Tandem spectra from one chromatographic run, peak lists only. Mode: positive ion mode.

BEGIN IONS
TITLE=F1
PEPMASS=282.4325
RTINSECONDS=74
109.1360 12
111.1209 15
121.1566 6
125.0959 12
135.1756 16
139.0896 6
149.0545 15
151.1843 10
153.1456 11
163.1480 17
165.1123 10
170.1702 6
177.1413 10
179.1984 8
191.1587 15
195.1808 7
198.1722 11
205.0812 6
226.0208 22
227.0693 11
237.0264 9
245.0968 8
247.2551 100
248.2000 23
263.0903 17
264.1802 11
265.2031 93
266.1965 10
END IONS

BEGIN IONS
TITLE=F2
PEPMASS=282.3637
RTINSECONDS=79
109.1455 21
121.0769 8
123.1461 12
125.1139 8
128.1472 5
135.1290 21
147.1431 6
149.1905 15
151.1642 12
157.0616 5
163.1300 21
165.2061 6
177.1750 25
181.0022 5
191.1901 7
195.0555 4
205.1855 5
212.1641 6
226.0595 40
226.2314 7
237.0182 6
245.1581 15
247.2292 100
248.2509 21
263.2365 23
264.1395 6
265.2188 99
266.1859 13
END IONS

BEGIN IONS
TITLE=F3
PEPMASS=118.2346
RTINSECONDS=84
110.0215 100
END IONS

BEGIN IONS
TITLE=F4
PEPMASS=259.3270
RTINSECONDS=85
105.1155 7
117.1155 18
125.1156 18
131.1151 8
135.1085 9
138.9283 8
149.1636 25
153.1469 10
157.1468 15
174.0029 100
179.0208 9
181.0421 8
187.1148 9
194.1160 19
195.1468 10
213.9902 9
215.0969 15
221.1457 19
235.9198 24
239.1699 46
239.8684 20
240.2058 12
240.8377 8
241.8023 44
243.0840 9
254.8652 6
257.0218 19
257.2914 9
END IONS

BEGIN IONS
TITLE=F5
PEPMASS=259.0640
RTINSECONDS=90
102.9161 12
104.0838 10
117.1358 9
121.0709 9
141.9906 11
144.1060 8
147.1465 13
149.0222 17
151.1469 9
163.1777 10
171.8654 7
173.9870 76
177.1778 8
187.0690 32
199.1209 18
203.2090 17
205.0216 21
211.1150 10
215.2094 15
215.9905 9
221.1592 48
228.0220 12
235.9471 8
238.2459 12
239.0780 100
240.0573 47
241.1292 32
257.2715 10
END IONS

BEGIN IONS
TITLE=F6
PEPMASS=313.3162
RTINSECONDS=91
103.1108 26
109.1044 64
123.1035 33
131.1119 41
135.0842 38
137.1595 31
148.9108 45
172.2161 37
185.1086 23
195.0513 27
196.0217 33
234.0843 49
235.8536 26
253.0445 27
253.8970 40
256.0537 56
257.1788 83
266.1200 25
269.7845 25
278.0744 54
279.2202 46
294.2428 37
294.8350 28
295.1252 35
295.3080 32
296.0566 72
296.3481 49
297.1533 100
END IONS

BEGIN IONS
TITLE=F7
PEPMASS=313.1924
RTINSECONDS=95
107.1251 40
121.1108 48
149.0793 81
151.0684 54
158.1781 26
161.0582 65
172.1145 28
185.0923 51
201.0844 26
213.1779 35
221.9286 26
226.9280 24
237.2946 39
239.1937 57
253.9745 50
255.1836 27
257.1130 100
263.2238 36
265.3022 32
267.2372 40
276.2201 31
276.9625 42
278.2406 25
282.9937 44
284.1158 24
293.0345 32
295.2245 62
296.1378 37
END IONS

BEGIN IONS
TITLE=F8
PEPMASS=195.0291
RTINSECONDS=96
100.0246 31
109.9904 41
123.0524 19
137.0469 5
152.0817 22
154.9282 18
170.9269 13
175.1106 100
176.0364 62
185.9273 20
END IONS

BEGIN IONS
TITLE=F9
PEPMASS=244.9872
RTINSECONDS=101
113.0819 14
116.0372 22
120.0827 100
135.0840 14
139.1426 13
140.0531 14
144.1477 12
147.0604 14
153.1778 15
158.0403 18
165.1263 30
166.0789 10
172.9005 13
173.1495 16
176.0024 19
197.1247 28
201.9279 14
203.8839 8
215.0804 22
217.1217 25
220.2223 12
223.0647 10
225.0533 36
226.2121 45
227.1929 33
227.8670 14
228.0884 11
235.1157 12
END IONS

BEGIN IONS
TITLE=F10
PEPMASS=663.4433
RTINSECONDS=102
308.0118 5
495.2818 37
496.2664 16
497.2690 4
548.0537 3
551.2712 100
551.8120 6
552.3110 38
554.3915 3
570.3551 4
571.7015 3
600.0534 3
603.0796 3
603.6686 8
603.9296 4
607.3247 91
607.6837 3
608.3041 27
615.6186 5
616.6996 3
617.3545 3
627.0323 3
635.7739 3
640.9280 3
642.3581 3
644.4970 4
644.9202 5
645.6531 5
END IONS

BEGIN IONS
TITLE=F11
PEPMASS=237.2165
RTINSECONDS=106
102.1273 1
108.0266 5
118.0719 100
149.9909 10
177.0401 6
177.8621 3
195.0261 24
217.0633 2
219.0418 4
END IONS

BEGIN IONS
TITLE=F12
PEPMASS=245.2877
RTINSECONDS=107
113.0108 15
120.0602 34
121.0536 23
121.9905 17
126.1158 12
157.9878 36
165.0579 75
176.1090 45
177.0532 15
185.8659 16
186.1188 11
188.0503 19
200.0843 15
201.1156 15
203.9448 22
207.9281 19
212.0751 11
215.0749 57
217.1359 100
223.0902 7
225.2241 21
226.0753 38
227.1732 44
227.9178 20
228.1224 12
228.8673 20
229.9571 7
235.8343 15
END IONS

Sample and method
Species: Fungi
MS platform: amaZon X
Preparation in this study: Crude extracts of fungal strains in pure culture analysed by UPLC-ESI-MS/MS on an amaZon X ion trap.
Method: UPLC-ESI-MS/MS, amaZon X
Setting: root endosphere isolate
Material: crude extract of pure fungal culture
Data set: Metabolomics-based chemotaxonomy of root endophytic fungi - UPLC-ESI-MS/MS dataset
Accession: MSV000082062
